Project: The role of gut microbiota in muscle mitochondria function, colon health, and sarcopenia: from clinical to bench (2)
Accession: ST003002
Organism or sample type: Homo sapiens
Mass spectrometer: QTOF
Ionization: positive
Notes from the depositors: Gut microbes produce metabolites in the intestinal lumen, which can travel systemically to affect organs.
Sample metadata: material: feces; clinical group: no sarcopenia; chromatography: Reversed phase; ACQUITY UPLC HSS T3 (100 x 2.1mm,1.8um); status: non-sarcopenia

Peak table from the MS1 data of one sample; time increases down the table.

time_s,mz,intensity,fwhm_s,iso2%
216,195.137,3.4e2,7,-
216,211.095,2.7e2,3,-
216,94.041,3.9e2,51,-
217,282.170,6.7e2,5,-
217,285.130,3.7e2,9,-
217,169.123,3.6e2,13,-
217,87.044,7.4e2,19,-
217,313.198,6.6e2,4,-
217,453.342,5.9e2,3,-
217,475.325,3.9e2,2,-
217,322.201,3.6e2,3,-
217,131.950,3.2e2,4,-
218,85.065,4.4e2,39,-
218,585.287,4.3e2,2,-
218,167.070,7.0e2,4,-
218,227.155,4.0e2,5,-
218,71.050,2.8e2,9,-
218,297.168,2.8e2,4,-
219,301.128,8.4e2,3,-
219,241.105,5.7e2,15,-
219,271.151,4.9e2,5,-
219,227.091,4.4e2,2,-
219,622.352,3.6e2,2,-
219,366.227,1.2e3,4,-
219,209.080,8.0e2,4,-
219,193.085,2.6e2,8,-
220,459.212,1.3e3,4,-
220,182.081,1.3e3,4,-
220,347.158,1.3e3,3,-
220,325.175,1.3e3,3,-
220,505.204,8.1e2,3,-
220,337.162,3.4e2,6,-
220,125.096,6.1e2,9,-
220,280.190,5.7e2,4,-
221,110.097,8.5e2,5,-
221,164.071,8.0e2,4,-
221,210.111,6.2e2,5,-
221,309.216,3.3e2,3,-
221,297.131,4.0e2,13,-
222,281.136,9.4e2,42,-
222,69.995,4.1e2,27,-
222,141.040,4.0e2,13,-
222,255.122,3.4e2,9,-
222,207.100,8.7e2,11,-
222,268.133,6.3e2,4,-
222,151.112,5.6e2,8,-
222,281.076,5.6e2,3,-
222,91.055,4.7e2,52,-
222,77.039,3.0e2,4,-
223,179.107,1.3e3,4,-
223,243.123,9.5e2,3,-
223,165.091,9.3e2,5,-
223,293.100,5.8e2,6,-
223,126.092,4.2e2,2,-
223,125.060,3.7e2,3,-
223,181.123,1.3e3,37,-
223,119.086,5.6e2,3,-
223,137.097,5.0e2,7,-
223,260.149,3.7e2,4,-
223,111.044,3.0e2,4,-
224,270.181,5.7e2,2,-
224,331.128,5.0e2,3,-
224,448.142,4.9e2,3,-
224,285.131,3.3e2,8,-
225,357.119,1.2e3,3,-
225,337.172,5.1e2,2,-
225,93.070,4.9e2,54,-
225,323.147,3.5e2,3,-
225,419.289,3.5e2,2,-
225,402.154,3.4e2,3,-
225,265.142,4.5e2,54,-
225,81.034,3.4e2,26,-
225,195.102,3.3e2,14,-
226,225.148,6.0e2,47,-
226,277.143,4.6e2,3,-
226,169.122,3.5e2,12,-
226,339.178,3.8e2,14,-
227,333.131,8.8e2,3,-
227,293.137,8.3e2,5,-
227,311.147,6.2e2,5,-
227,313.164,5.7e2,3,-
227,335.146,5.6e2,4,-
227,453.342,4.8e2,2,-
227,104.993,3.9e2,15,-
227,279.164,3.7e2,5,-
228,226.144,1.2e3,4,-
228,194.117,6.7e2,7,-
228,266.137,5.8e2,4,-
228,475.325,4.2e2,2,-
228,191.107,4.5e2,7,-
228,149.096,4.2e2,10,-
229,209.117,1.2e3,29,-
229,400.139,1.1e3,5,-
229,288.181,5.1e2,2,-
229,163.112,4.5e2,11,-
229,310.163,3.7e2,2,-
229,378.237,6.5e2,5,-
229,190.086,3.7e2,2,-
230,657.364,1.4e3,2,-
230,290.196,7.4e2,3,-
